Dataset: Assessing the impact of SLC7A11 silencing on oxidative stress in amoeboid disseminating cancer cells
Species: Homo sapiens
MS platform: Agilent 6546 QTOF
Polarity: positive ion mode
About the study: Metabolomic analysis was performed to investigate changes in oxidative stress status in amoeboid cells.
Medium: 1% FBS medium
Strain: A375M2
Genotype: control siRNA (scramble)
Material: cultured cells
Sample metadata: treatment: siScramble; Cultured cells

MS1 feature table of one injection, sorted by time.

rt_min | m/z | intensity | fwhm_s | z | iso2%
15.28 | 317.151 | 5.0e3 | 6 | - | -
15.30 | 214.926 | 1.0e4 | 36 | - | -
15.30 | 440.858 | 5.5e3 | 201 | - | -
15.33 | 373.116 | 1.3e4 | 7 | 1 | -
15.35 | 250.176 | 1.6e4 | 10 | 1 | -
15.36 | 773.269 | 1.1e4 | 6 | 1 | -
15.36 | 466.239 | 4.8e3 | 5 | - | -
15.36 | 733.276 | 4.6e3 | 5 | - | -
15.38 | 200.236 | 1.4e4 | 7 | - | -
15.38 | 485.232 | 9.4e3 | 8 | 1 | -
15.38 | 353.314 | 5.1e3 | 6 | - | -
15.40 | 441.206 | 2.2e4 | 6 | 1 | -
15.40 | 258.277 | 6.2e3 | 5 | - | -
15.40 | 664.197 | 5.3e3 | 4 | - | -
15.40 | 252.863 | 5.3e3 | 6 | - | -
15.40 | 389.248 | 4.6e3 | 5 | - | -
15.41 | 244.261 | 1.2e4 | 5 | - | -
15.41 | 414.330 | 9.2e3 | 5 | - | -
15.45 | 227.124 | 2.3e4 | 6 | 1 | -
15.45 | 501.386 | 1.7e4 | 6 | 1 | -
15.45 | 327.130 | 8.5e3 | 6 | - | -
15.45 | 353.155 | 8.3e3 | 5 | - | -
15.46 | 471.217 | 1.2e4 | 21 | 1 | -
15.46 | 117.930 | 5.6e3 | 31 | - | -
15.48 | 585.400 | 1.6e4 | 9 | - | -
15.48 | 211.142 | 1.4e4 | 6 | 1 | -
15.48 | 293.145 | 8.7e3 | 6 | - | -
15.50 | 301.073 | 1.7e4 | 6 | 1 | -
15.50 | 279.091 | 7.4e3 | 6 | - | -
15.50 | 443.230 | 6.9e3 | 6 | - | -
15.51 | 320.202 | 1.2e4 | 6 | 1 | -
15.51 | 263.235 | 7.4e3 | 19 | - | -
15.51 | 311.304 | 6.5e3 | 7 | - | -
15.51 | 402.354 | 5.7e3 | 11 | - | -
15.53 | 435.152 | 1.2e4 | 10 | 1 | -
15.53 | 242.282 | 5.8e3 | 6 | - | -
15.55 | 426.161 | 8.2e3 | 6 | - | -
15.55 | 586.403 | 6.4e3 | 9 | 1 | -
15.56 | 469.202 | 5.8e3 | 10 | - | -
15.60 | 441.207 | 8.3e3 | 5 | - | -
15.60 | 280.862 | 4.9e3 | 99 | - | -
15.61 | 288.288 | 2.5e4 | 5 | 1 | -
15.63 | 475.389 | 6.4e3 | 5 | - | -
15.65 | 332.329 | 1.1e4 | 9 | 1 | -
15.66 | 626.242 | 5.9e3 | 10 | 1 | -
15.70 | 367.134 | 9.1e3 | 7 | 1 | -
15.71 | 244.262 | 5.5e3 | 6 | - | -
15.76 | 214.927 | 6.7e3 | 12 | - | -
15.78 | 381.186 | 1.2e4 | 8 | 1 | -
15.78 | 110.008 | 5.8e3 | 62 | - | -
15.80 | 295.090 | 5.6e3 | 7 | - | -
15.80 | 305.154 | 5.3e3 | 146 | - | -
15.81 | 228.267 | 1.5e4 | 7 | 1 | -
15.81 | 387.319 | 1.2e4 | 6 | 1 | -
15.81 | 441.207 | 4.6e3 | 6 | - | -
15.83 | 228.242 | 1.3e4 | 5 | - | -
15.83 | 387.138 | 6.1e3 | 7 | - | -
15.83 | 277.249 | 4.9e3 | 14 | - | -
15.86 | 355.330 | 2.2e4 | 6 | 1 | -
15.86 | 273.089 | 1.6e4 | 6 | 1 | -
15.86 | 207.031 | 5.2e3 | 6 | - | -
15.90 | 611.241 | 8.1e3 | 7 | 1 | -
15.90 | 391.207 | 6.0e3 | 7 | - | -
15.90 | 249.156 | 5.5e3 | 88 | - | -
15.91 | 217.103 | 6.1e3 | 47 | - | -
15.91 | 335.181 | 4.6e3 | 19 | - | -
15.93 | 773.270 | 1.4e4 | 6 | 1 | -
15.93 | 225.195 | 6.7e3 | 6 | - | -
15.93 | 531.403 | 5.0e3 | 37 | - | -
15.93 | 277.139 | 4.5e3 | 7 | - | -
15.96 | 467.156 | 1.0e4 | 5 | 1 | -
15.96 | 478.807 | 4.5e3 | 71 | - | -
16.00 | 244.225 | 6.6e3 | 6 | - | -
16.00 | 172.169 | 4.8e3 | 5 | - | -
16.01 | 272.257 | 1.2e4 | 8 | - | -
16.01 | 102.090 | 1.2e4 | 7 | - | -
16.01 | 389.180 | 6.7e3 | 6 | - | -
16.03 | 329.314 | 7.5e3 | 4 | - | -
16.05 | 402.319 | 1.8e4 | 5 | 1 | -
16.05 | 563.373 | 1.4e4 | 15 | 1 | -
16.05 | 296.181 | 7.0e3 | 6 | - | -
16.05 | 342.390 | 6.2e3 | 17 | - | -
16.05 | 342.386 | 6.0e3 | 8 | - | -
16.05 | 273.144 | 5.0e3 | 9 | - | -
16.06 | 469.181 | 6.6e3 | 6 | 1 | -
16.06 | 265.103 | 6.5e3 | 7 | - | -
16.10 | 664.197 | 1.6e4 | 8 | 1 | 20
16.10 | 337.319 | 1.1e4 | 8 | 1 | -
16.10 | 242.283 | 4.8e3 | 8 | - | -
16.11 | 305.170 | 4.5e3 | 13 | - | -
16.13 | 410.372 | 1.1e4 | 5 | 1 | -
16.13 | 551.208 | 4.7e3 | 7 | - | -
16.15 | 341.387 | 1.4e4 | 25 | - | -
16.18 | 309.083 | 8.8e3 | 6 | - | -
16.18 | 789.244 | 6.1e3 | 6 | - | -
16.18 | 462.840 | 4.8e3 | 65 | - | -
16.20 | 342.371 | 1.1e4 | 5 | - | -
16.20 | 337.124 | 9.4e3 | 8 | 1 | -
16.20 | 326.866 | 6.8e3 | 251 | - | -
16.23 | 538.249 | 1.8e4 | 6 | 1 | -
16.23 | 475.322 | 7.7e3 | 185 | - | -
16.23 | 270.277 | 5.4e3 | 7 | - | -
16.25 | 325.319 | 2.4e4 | 7 | 1 | -
16.25 | 242.915 | 1.2e4 | 306 | - | -
16.28 | 271.186 | 2.1e4 | 8 | 1 | -
16.28 | 628.197 | 8.0e3 | 5 | 1 | -
16.28 | 434.333 | 6.8e3 | 5 | - | -
16.30 | 486.164 | 1.5e4 | 6 | 1 | -
16.30 | 317.151 | 1.4e4 | 6 | - | -
16.30 | 502.141 | 5.1e3 | 5 | - | -
16.31 | 417.280 | 7.9e3 | 12 | - | -
16.31 | 323.144 | 4.7e3 | 13 | - | -
16.33 | 293.134 | 5.2e3 | 8 | - | -
16.35 | 310.157 | 6.9e3 | 6 | 1 | -
16.35 | 554.366 | 4.6e3 | 11 | - | -
16.36 | 340.355 | 1.6e4 | 6 | 1 | -
16.36 | 302.304 | 7.2e3 | 6 | - | -
16.36 | 348.323 | 6.3e3 | 5 | - | -
16.38 | 355.330 | 9.7e3 | 8 | 1 | -
16.38 | 320.293 | 4.9e3 | 5 | - | -
16.40 | 390.306 | 1.4e4 | 5 | 1 | -
16.40 | 338.127 | 9.7e3 | 6 | - | -
16.40 | 329.315 | 7.7e3 | 7 | - | -
16.40 | 268.262 | 7.0e3 | 4 | - | -
16.40 | 323.268 | 5.2e3 | 4 | - | -
16.41 | 277.178 | 2.0e4 | 6 | 1 | -
16.41 | 351.298 | 8.8e3 | 5 | - | -
16.41 | 353.148 | 6.0e3 | 6 | - | -
16.41 | 374.162 | 5.7e3 | 6 | - | -
16.41 | 333.135 | 5.7e3 | 6 | - | -
16.43 | 339.152 | 2.2e4 | 6 | 1 | -
16.43 | 262.142 | 1.0e4 | 7 | - | -
16.43 | 116.088 | 9.2e3 | 102 | - | -
16.43 | 313.319 | 7.8e3 | 7 | - | -
16.43 | 325.102 | 6.6e3 | 6 | - | -
16.43 | 217.103 | 6.6e3 | 52 | - | -
16.43 | 509.098 | 4.5e3 | 6 | - | -
16.45 | 342.371 | 1.1e4 | 7 | 1 | -
16.45 | 258.278 | 5.6e3 | 5 | - | -
16.46 | 316.319 | 8.2e3 | 8 | - | -
16.46 | 107.085 | 8.0e3 | 8 | - | -
16.46 | 244.262 | 4.6e3 | 5 | - | -
16.50 | 648.222 | 8.7e3 | 6 | 1 | -
16.50 | 898.319 | 6.0e3 | 6 | - | -
16.50 | 369.346 | 4.6e3 | 7 | - | -
16.51 | 301.254 | 7.8e3 | 7 | - | -
16.53 | 272.293 | 5.9e3 | 5 | - | -
16.53 | 348.849 | 5.3e3 | 83 | - | -
16.55 | 372.363 | 7.2e3 | 35 | - | -
16.56 | 121.976 | 4.6e3 | 22 | - | -
16.58 | 555.395 | 5.0e3 | 8 | - | -
16.60 | 570.363 | 5.8e3 | 31 | - | -
16.61 | 504.374 | 1.2e4 | 14 | 1 | -
16.61 | 419.238 | 9.9e3 | 6 | 1 | -
16.61 | 409.144 | 9.9e3 | 13 | - | -
16.61 | 118.085 | 6.5e3 | 32 | - | -
16.61 | 437.191 | 6.4e3 | 6 | - | -
16.61 | 648.224 | 5.6e3 | 7 | - | -
16.63 | 482.392 | 1.3e4 | 15 | 1 | -
16.63 | 300.288 | 1.3e4 | 5 | - | -
16.65 | 342.371 | 1.9e4 | 5 | 1 | -
16.65 | 489.300 | 1.1e4 | 11 | 1 | -
16.65 | 327.118 | 7.4e3 | 11 | - | -
16.66 | 105.953 | 7.2e3 | 222 | - | -
16.66 | 428.821 | 5.3e3 | 9 | - | -
16.66 | 249.156 | 5.2e3 | 19 | - | -
16.66 | 229.141 | 4.9e3 | 13 | - | -
16.68 | 340.354 | 2.5e4 | 12 | 1 | -
16.68 | 769.299 | 1.3e4 | 8 | 1 | -
16.68 | 323.304 | 7.6e3 | 4 | - | -
16.70 | 773.270 | 1.4e4 | 19 | - | -
16.70 | 447.123 | 8.4e3 | 6 | - | -
16.70 | 273.223 | 6.0e3 | 6 | - | -
16.71 | 270.278 | 1.1e4 | 6 | - | -
16.71 | 429.076 | 4.9e3 | 5 | - | -
16.73 | 524.368 | 1.3e4 | 42 | - | -
16.73 | 388.092 | 5.6e3 | 7 | - | -
16.73 | 898.311 | 5.2e3 | 12 | - | -
16.73 | 899.317 | 4.9e3 | 7 | - | -
16.73 | 762.393 | 4.7e3 | 5 | - | -
16.73 | 462.842 | 4.6e3 | 49 | - | -
16.75 | 348.324 | 6.7e3 | 5 | - | -
16.75 | 649.629 | 4.5e3 | 28 | - | -
16.76 | 299.181 | 1.0e4 | 6 | 1 | -
16.76 | 628.197 | 7.0e3 | 6 | 1 | -
16.78 | 519.253 | 8.7e3 | 5 | 1 | -
16.78 | 335.217 | 6.2e3 | 11 | - | -
16.80 | 267.278 | 5.8e3 | 5 | - | -
16.80 | 927.662 | 5.6e3 | 19 | 1 | -
16.80 | 245.077 | 5.6e3 | 6 | - | -
16.80 | 943.660 | 5.3e3 | 12 | 1 | -
16.81 | 569.360 | 1.8e4 | 32 | - | -
16.81 | 316.319 | 9.9e3 | 5 | - | -
16.81 | 369.344 | 6.9e3 | 5 | - | -
16.81 | 774.274 | 6.3e3 | 24 | - | -
16.83 | 419.157 | 2.3e4 | 5 | 1 | -
16.83 | 803.537 | 1.3e4 | 17 | 1 | 21
16.83 | 445.180 | 1.0e4 | 6 | - | -
16.83 | 383.181 | 9.0e3 | 5 | - | -
16.83 | 346.308 | 8.5e3 | 5 | - | -
